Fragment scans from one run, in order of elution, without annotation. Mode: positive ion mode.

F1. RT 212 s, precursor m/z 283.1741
strong (>30%): 107.0494
medium (5-30%): 189.1273 108.0531 133.0644 147.0827
weak (<5%): 190.1288 149.1323 281.1556 105.0719 247.2435 137.0994 148.0820 175.1110 191.1362 116.0583 145.0661 164.0748 165.0913

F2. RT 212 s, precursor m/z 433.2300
strong (>30%): 307.1699 107.0500 361.1761
medium (5-30%): 187.1132 308.1732 131.0497 349.1815 213.1261 173.0934 350.1815 161.0997 149.0599 145.0663 343.1641 117.0693 379.1904 119.0835 319.1624

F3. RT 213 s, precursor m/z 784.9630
strong (>30%): 782.9769 782.4734 133.0859 525.2897 783.2435 777.4406 773.9522
medium (5-30%): 365.1380 155.0673 349.1856 463.2499 480.2751 177.1122 481.2644 366.1373 331.1683 776.4404 419.2267

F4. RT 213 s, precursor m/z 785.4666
strong (>30%): 782.9760 782.4731 365.1355 773.9568
medium (5-30%): 783.4683 133.0858 525.2873 481.2635 177.1149 243.1234 155.0648 783.2304 131.0750 706.1808 776.9555 455.2690 438.2383 724.3705

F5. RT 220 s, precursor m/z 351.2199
strong (>30%): 349.2001
medium (5-30%): 183.1030 125.0948 335.2436 125.0659 264.1471 349.1612 153.0488 230.0948 155.1069 189.1295 335.1110 165.1385 267.1899 298.1988 316.2027 319.1572 105.0699

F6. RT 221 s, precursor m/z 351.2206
strong (>30%): 349.1990 349.1644 195.0990
medium (5-30%): 123.0375 340.2181 163.1466 247.0615 292.1223 325.6576 189.1704 211.0310 211.0686 179.1058 237.1046 249.1189 336.1999 102.0653 125.9902

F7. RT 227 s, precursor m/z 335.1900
strong (>30%): 333.2062 333.1721 133.9862 253.0694 328.6530 242.1425 110.0740 106.0359 235.1677 91.0553 149.0998 155.0623 168.0071 251.1343 312.0965 117.0908 149.0600 221.1629

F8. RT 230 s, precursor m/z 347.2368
strong (>30%): 293.2079 151.0434 224.1413 233.1840 292.0883 198.1534 253.9874 287.1957 121.1023 151.0727 271.1724 134.9914 217.0810 314.0524
medium (5-30%): 311.2080

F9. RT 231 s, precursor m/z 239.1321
strong (>30%): 163.0758 105.0342
medium (5-30%): 164.0776 95.0881 125.0592 237.0832 117.0004 135.0839 155.0796 209.0688 215.0209 237.1475 106.0401 122.0955 219.2041
weak (<5%): 165.0785

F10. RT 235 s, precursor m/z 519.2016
strong (>30%): 519.1945
medium (5-30%): 127.1130 517.2811 499.2953 425.1400 122.0252 501.2074 95.0514 498.4800 517.2448 241.0178 281.1844 334.2417 385.1975 405.2306 473.6624 134.1060 232.1622

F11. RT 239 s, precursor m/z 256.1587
strong (>30%): 163.0758
medium (5-30%): 105.0345 164.0803 239.1289
weak (<5%): 163.0509 106.0374 117.0930 165.0798 103.0762 170.0829 252.0774

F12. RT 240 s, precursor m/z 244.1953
strong (>30%): 226.1807 208.1683
medium (5-30%): 227.1816 181.1632 198.1865 163.1484 180.1763 210.1643 95.0848 209.1739 199.1962 147.1304 181.0481 119.9761 101.0616
weak (<5%): 162.9690 180.0432 107.0847

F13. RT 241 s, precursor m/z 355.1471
strong (>30%): 236.0811
medium (5-30%): 353.2350 237.0811 155.0722 355.1425 273.0605 353.1939 148.0651 137.1319 214.0977 175.0607 298.9614 125.0970 133.0535 138.0251 335.2224 200.0807 331.1158

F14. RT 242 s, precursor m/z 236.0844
strong (>30%): 163.0762
medium (5-30%): 236.0811 105.0344 117.0913
weak (<5%): 123.0427

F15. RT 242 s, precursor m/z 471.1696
strong (>30%): 471.1638
medium (5-30%): 261.1107 157.0940 142.0764 149.1387 278.1409 392.1663 125.1014 165.1665 193.9887 236.0803 259.0982 283.0832 295.2056 433.2206 241.0918 285.1341 411.0543

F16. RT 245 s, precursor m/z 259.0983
strong (>30%): 164.0777 257.2494 212.2004 101.0607 113.0643 186.0524 166.0851 103.0730 139.0383 144.0001 128.0741 163.1466 168.1102 209.1493 243.1862 91.0515 118.0997 119.0805

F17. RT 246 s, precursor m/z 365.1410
strong (>30%): 365.1377
medium (5-30%): 363.2130 277.1736 327.0511 327.1626 185.0916 237.2179 240.0711 294.0863 266.1508 241.1103 242.1147 264.0823 307.1987

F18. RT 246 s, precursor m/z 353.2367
strong (>30%): 351.2108
medium (5-30%): 117.0692 239.1478 229.0855 263.1365 316.2441 135.1185 168.9956 178.0855 201.0746 135.0838 195.1507 253.1358 295.1578 111.0398 131.0863 231.1030 303.2910

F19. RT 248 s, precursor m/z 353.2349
strong (>30%): 353.2303
medium (5-30%): 351.2139 351.1791 193.1202 109.1020 127.1062 149.1435 167.1398 289.1836 317.1676 231.0939 257.1689 299.1917

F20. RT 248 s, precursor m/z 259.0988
strong (>30%): 116.0497 144.0788 179.1430 257.2574 117.0864 164.0793 237.2139

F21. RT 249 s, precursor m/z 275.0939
strong (>30%): 214.1250 145.0206 268.1492 257.0956 188.0755 273.1306 167.0447 206.9898 256.1719 241.1658 193.1247 125.0969 137.0574 185.0855 105.0667 257.2357

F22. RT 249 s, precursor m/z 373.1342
strong (>30%): 373.1292
medium (5-30%): 327.0463 315.0860 343.0807 153.0168 163.0737 328.0526 230.1157
weak (<5%): 125.0262 371.2169 143.1115 335.3510 197.0634 226.0443 282.0460 109.0647 123.0926 371.1358

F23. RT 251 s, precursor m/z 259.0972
strong (>30%): 164.0795 257.2459 163.0748 230.1279 103.0736 187.1714 109.1000 137.0574 159.1365 160.9877 196.0767 257.1153
medium (5-30%): 160.1412 183.0034 237.0342 106.0357

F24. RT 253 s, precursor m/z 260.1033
strong (>30%): 199.0977 178.9915 191.0675 231.1183 237.0925 131.0841 121.1036 145.0255 209.1178 201.1227

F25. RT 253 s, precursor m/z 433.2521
strong (>30%): 245.1380 227.1287 415.2340
medium (5-30%): 397.2218 246.1401 416.2354 228.1352 97.1016 171.1010 107.0854 433.2577 125.0988 189.1112 143.1060 111.0818 247.1469 212.1012 229.1367

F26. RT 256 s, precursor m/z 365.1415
strong (>30%): 365.1370
medium (5-30%): 331.1630 363.1759 335.1729 202.1107 123.0817 153.0906 166.0391 257.0671 145.0590 151.0752 160.0784 243.0979 272.0442 287.1285 306.1683 308.1823
weak (<5%): 363.2189

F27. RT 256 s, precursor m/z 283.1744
strong (>30%): 107.0497
medium (5-30%): 189.1276 133.0675 108.0536 147.0803 105.0515 111.0817 117.0435 191.1609 223.1366 229.0796 281.1833 176.1139 157.0592 137.0947 189.0092 263.2270 97.1019

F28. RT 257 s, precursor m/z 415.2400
strong (>30%): 171.1018 227.1274 189.1127 245.1422 397.2242 398.2416 107.0889
medium (5-30%): 111.0817 105.0719 356.7626 103.0560 211.1525 113.0644 114.0771 146.1193 211.1091 295.1853 386.1503

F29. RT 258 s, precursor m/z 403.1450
strong (>30%): 403.1396
medium (5-30%): 327.0896 327.0468 359.0683 302.0832 181.0145 373.0897 357.0581 329.0668 111.0084 109.0656 152.0812 171.1008 271.2512 274.0811 283.0199 314.0622 98.9087

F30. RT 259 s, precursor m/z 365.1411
strong (>30%): 365.1365
medium (5-30%): 363.2086 345.1992 174.0730
weak (<5%): 307.1883 191.0207 313.1195 165.0951 167.1039 183.0653 184.0673 224.1682 96.0507 126.0974 153.1219 219.0893 237.1172 309.2197

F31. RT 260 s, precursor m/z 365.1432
strong (>30%): 363.2124
medium (5-30%): 147.0484 131.0864 243.0966 327.1857 363.2697 105.0638 147.0797 190.0904 205.1292 113.0622 183.1030 254.1555 99.0431 159.1180 229.9892 301.1725 119.0849

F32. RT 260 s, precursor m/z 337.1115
strong (>30%): 335.2223 335.1819 318.1705 334.8890
medium (5-30%): 251.1313 263.1624 265.0720 310.1364 274.1864 296.0911 178.9968 190.8999

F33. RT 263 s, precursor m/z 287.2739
strong (>30%): 226.2170
medium (5-30%): 227.2208 270.2429
weak (<5%): 271.2456 235.1708

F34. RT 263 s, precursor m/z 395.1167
strong (>30%): 365.0597 380.0827 393.2987 359.2204 151.0996 393.1829 224.1772 376.3215 347.1732 371.0716 393.2578 197.1500 222.0894 334.8999 341.0805 375.2270 110.9770 204.1054

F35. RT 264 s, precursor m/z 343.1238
strong (>30%): 153.0190 285.0740 105.0350 163.0753 328.0922
medium (5-30%): 135.0447 125.0237 181.0136 133.0643 313.0726 189.1118 267.1902 193.1521 118.0415 154.0202 171.0995 249.1856 270.0508

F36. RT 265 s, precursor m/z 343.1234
strong (>30%): 163.0756 313.0723 285.0774 153.0186
medium (5-30%): 105.0340 314.0750 125.0271 135.0439 181.0191 164.0807 293.2162 133.0631 157.1205 341.2841 328.0966 199.0189 209.1219 270.0487

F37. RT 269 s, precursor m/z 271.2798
strong (>30%): 240.2326
medium (5-30%): 241.2360 254.2482 269.2612 241.1105 222.0273 269.1402 99.0808 109.1035 223.0446 242.2387 136.0099 173.1406 181.0723 183.1784 232.1108 239.1266 165.1003

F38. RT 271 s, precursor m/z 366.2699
strong (>30%): 348.2546 329.2447 128.0720 215.1493 275.2046 309.2023 284.1515 331.1859
medium (5-30%): 121.1024 158.0788 161.1341 217.1691 280.2007 329.1870 109.1042 157.1041 260.0915 267.1607

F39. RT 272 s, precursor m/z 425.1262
strong (>30%): 410.0990 275.1353 423.2399 183.1407 377.6803 228.0156 275.1122 245.1839 312.0966 395.0874 316.0993 96.0254 164.0710 239.1633 245.0501 319.1607 387.2253 411.7078

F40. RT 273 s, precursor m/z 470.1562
strong (>30%): 470.1493 426.1282 468.2758
medium (5-30%): 183.0922 138.0204 317.0721 453.2397 266.2353 127.1152 137.1389 301.1690 405.1611 427.1305 437.3189 106.9963 172.9914 323.2655 327.1591

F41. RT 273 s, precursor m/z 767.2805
strong (>30%): 365.2781 365.1380 366.2816
medium (5-30%): 240.2311 307.2717 425.1200 262.2144 366.1344 366.1933 426.1271 585.4349 254.8247 323.2047 411.2802 175.0765 200.0554 601.6851 211.1466

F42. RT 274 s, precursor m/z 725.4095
strong (>30%): 323.2659
medium (5-30%): 365.2726 262.2133 324.2705 240.2389 366.2759 425.1215 722.4401 94.0581 181.1230 249.2068 351.2115 504.3099 323.1977 621.6129 140.0482 193.1534 397.2380

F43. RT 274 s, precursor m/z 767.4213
strong (>30%): 365.2774
medium (5-30%): 240.2353 365.1363 126.0531 307.2719 343.2960 262.2106 366.2774 515.7952 203.1039 239.1386 310.1993 137.0807 241.2373 320.1843 307.3346 373.1924 455.7653

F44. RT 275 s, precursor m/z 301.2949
strong (>30%): 240.2333
medium (5-30%): 241.2362
weak (<5%): 242.2353

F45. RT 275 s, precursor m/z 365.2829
strong (>30%): 262.2150 349.2161 126.0534 363.2029 307.2681 193.1672 123.0463 327.2166 263.2204 269.1497 121.0407 173.1195 252.1625 321.1919 190.0931 331.1845 348.1518 109.1000

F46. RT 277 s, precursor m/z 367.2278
strong (>30%): 365.1367
medium (5-30%): 349.2121 121.0449 244.1018 243.0933 270.1324 176.1435 249.1064 199.1482 148.0506 161.1366 127.1085 166.0903 273.1885 149.1363 165.0644 93.0428 161.0432

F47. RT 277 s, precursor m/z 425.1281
strong (>30%): 410.0982 395.0707
medium (5-30%): 411.0994 209.1205 396.0820 155.1118 265.1464 267.2938 207.1186 423.2386 193.0595 336.1781 105.0698 109.0647 229.1397 379.1344 163.1161 294.9632

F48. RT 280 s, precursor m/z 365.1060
strong (>30%): 350.0720 335.0478 351.0786 192.1297 363.2496 287.2015 243.0921 359.2528 226.0833 314.6694 105.0352 269.1139 304.2648 328.7000 350.1914 221.1186 322.9295 349.0650

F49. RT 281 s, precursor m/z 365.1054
strong (>30%): 365.1005
medium (5-30%): 149.0240 350.0784 363.2132 335.0549 363.2533 244.1049 243.0957 348.2669 363.3986 234.9666 348.2187 349.1691 205.1918 312.1388 121.0389 137.0971 232.0895

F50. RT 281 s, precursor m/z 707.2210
strong (>30%): 365.1010
medium (5-30%): 335.0543 366.1045 367.1029 383.1050 204.0997 309.0799 350.0948 621.4147 146.0952
weak (<5%): 409.1381 509.2870 638.3444 244.0925 246.1250 337.1996 415.1682 703.3279

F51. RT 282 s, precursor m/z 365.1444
strong (>30%): 274.1964 288.1537 95.0461 184.1700 271.1695 277.1408 334.6528 347.2698 116.0584 343.1732 354.1989 248.8337 363.1672 363.2708

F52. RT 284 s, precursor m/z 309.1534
strong (>30%): 137.0605 162.0669 267.1022 115.0575 235.0773 161.0614 245.9659 107.0498 275.1946 147.0819 268.1023 178.0779 185.0980
medium (5-30%): 215.1055 133.0673 249.1272 278.1231 157.0691

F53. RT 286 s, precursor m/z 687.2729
strong (>30%): 685.3420 301.1068 577.1807 177.0524 390.7425 478.0948 629.3746 546.8259 198.9799 296.1595 580.3806 621.6377 193.1231 234.1110 255.0945 278.8378 503.3104 585.9691

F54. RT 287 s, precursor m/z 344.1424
strong (>30%): 163.0750 145.0168 251.0805 327.2121 240.2306 155.0716 164.0740 291.1955 241.2336
medium (5-30%): 215.1842 254.2542 315.1668 105.0342 138.1022 307.2406 111.0440 188.0647 306.2100

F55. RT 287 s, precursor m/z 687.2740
strong (>30%): 687.2642
medium (5-30%): 685.2506 455.1279 133.0834 125.0993 344.1313 685.3232 259.0974 159.0889 99.0471 132.0602 151.1119 174.1019 245.1902 255.1581 297.0978 331.2064 674.4138

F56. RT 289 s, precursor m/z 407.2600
strong (>30%): 389.2449 121.0404 371.2172 390.2502 197.1165 219.1335 163.0781 405.2226 324.1419 187.1524 261.1024 389.2977 185.0586 238.1682 269.1302 292.9181 366.1423 403.1282

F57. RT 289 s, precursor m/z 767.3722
strong (>30%): 335.2186
medium (5-30%): 336.2237 455.1298 337.1054 456.1246 338.1037 425.0923 440.2633 485.2989 694.6475 345.6894 377.2284 453.0786
weak (<5%): 680.0739 184.0701 209.0028 457.1431 661.2405

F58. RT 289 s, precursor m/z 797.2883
strong (>30%): 365.1355 455.1308 366.1379
medium (5-30%): 425.0822 365.1907 288.2892 367.1443 591.8552 196.0990 614.3478 112.0793 404.2467 589.2704 265.1432 363.1788 366.2580 365.0719 375.2116

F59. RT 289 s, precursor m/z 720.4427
strong (>30%): 288.2895 433.1496 403.1024
medium (5-30%): 434.1556 289.2939 270.2776 404.1055 106.0884 375.1152 385.0928 435.1517
weak (<5%): 389.0741 290.2990 386.0956 339.0548 399.1025 388.0805 436.1654

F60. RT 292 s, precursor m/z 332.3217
strong (>30%): 149.0607 105.0383 275.0365 270.2777 98.9839
medium (5-30%): 196.9994 280.2640 95.0848 252.9906 129.1023 93.0716 141.0929 294.2297 316.2885 195.0648 205.0809 239.9265 269.0423

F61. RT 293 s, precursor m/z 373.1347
strong (>30%): 254.0541 268.0694 285.0403 315.0822 309.0695 253.0504 371.2270 201.0578 243.0686 192.0251 274.0712 282.0574 132.0533 167.0346 184.0485 257.0448 265.1270 273.0715

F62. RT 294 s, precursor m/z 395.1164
strong (>30%): 380.0820 365.0623
medium (5-30%): 381.0861 220.1028 354.2262 282.2015 206.0899 169.0990 291.0496 355.1710 388.7251 100.0886 251.0336 297.1765 377.2803 238.0577 292.1801 95.0867

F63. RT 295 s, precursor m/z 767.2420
strong (>30%): 395.1094
medium (5-30%): 396.1122 365.0636 366.0665
weak (<5%): 397.1149 380.0873

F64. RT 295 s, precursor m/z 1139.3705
strong (>30%): 395.1087 767.2293
medium (5-30%): 365.0620 380.0846 396.1104 366.0678 768.2315 397.1033 460.0836 413.1130 947.5157 769.2316 945.2527 407.2180 414.1357 725.4250
weak (<5%): 398.0983 158.0873

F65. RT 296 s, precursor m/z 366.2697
strong (>30%): 348.2532 349.2568
medium (5-30%): 210.1106 224.1308 318.2946 128.0719 212.1734 253.1548 107.0868 164.0672 212.1242 281.2032 313.2110 315.2339 326.1817 330.1722 363.2620 109.0605

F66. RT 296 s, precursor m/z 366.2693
strong (>30%): 348.2542 366.2661
medium (5-30%): 349.2571 247.0866 212.1279 243.0996 170.0847 350.2510 211.1178 123.1192 265.1367 149.1315 224.1324 210.1108 293.1360 236.1597 141.1160 240.1236

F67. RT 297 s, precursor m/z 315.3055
strong (>30%): 254.2489 298.2765 280.2609
medium (5-30%): 255.2525 149.0602 268.2644 263.2579 281.2693 106.0422 109.0980 149.1363 262.2473 141.0910 190.0712 283.2440 135.1163 142.0908 245.1453

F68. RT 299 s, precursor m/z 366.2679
strong (>30%): 348.2522
medium (5-30%): 349.2507 224.1296 366.2632 225.1457 119.0827 155.0203 225.0771 229.2034 239.1757 210.1126 223.1247 350.2527 150.1310 243.0952 269.1858 284.1850 318.8625

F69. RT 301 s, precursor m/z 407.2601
strong (>30%): 389.2397 121.0392 390.2495
medium (5-30%): 139.0500 371.2324 176.1461 351.3345 405.2209 175.1475 269.1661 98.9778 127.1107 114.1026 167.1013 209.1522 273.1798 387.2605 243.0592

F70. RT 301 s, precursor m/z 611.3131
strong (>30%): 470.8195 283.1703 111.0419 591.2990 301.0689 149.0586 352.1697 367.1602 402.2424 260.0464 266.1022 291.2158 303.1526 337.2397 365.1270 427.0441 461.2998 593.5782

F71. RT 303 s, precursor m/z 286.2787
strong (>30%): 268.2639
medium (5-30%): 269.2667 238.2542 250.2515
weak (<5%): 103.0741 251.2320 270.2708 117.0921 141.1325 195.1413 113.0600 169.1299 123.1191 137.0970 181.1148 121.1038 155.1439 187.0680

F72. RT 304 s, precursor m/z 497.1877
strong (>30%): 479.3244 209.1182 229.1397 120.0828 479.2256 145.0972 363.2696 390.7936 95.0828 144.1099 261.1199 455.5023 486.7144 135.1185 147.0725 187.1497 285.2766 338.1055

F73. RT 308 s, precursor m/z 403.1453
strong (>30%): 403.1395
medium (5-30%): 373.0935 388.1168 315.0519
weak (<5%): 135.0435 283.0582 311.0510 309.0374 301.0715 269.0490 312.0598 389.1211 330.0780 401.1941 246.0378 339.0477 91.0553 121.0718

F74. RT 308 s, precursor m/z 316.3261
strong (>30%): 316.3219
medium (5-30%): 300.2878 149.0611 314.3238 269.2646 280.2365 105.0338 301.2932 283.2842 149.0296 282.2785 178.1308 151.1461 189.0394 251.2008 268.2603
weak (<5%): 106.0893 254.2539

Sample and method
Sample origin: Homo sapiens
MS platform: maXis
Material: skin swab
Data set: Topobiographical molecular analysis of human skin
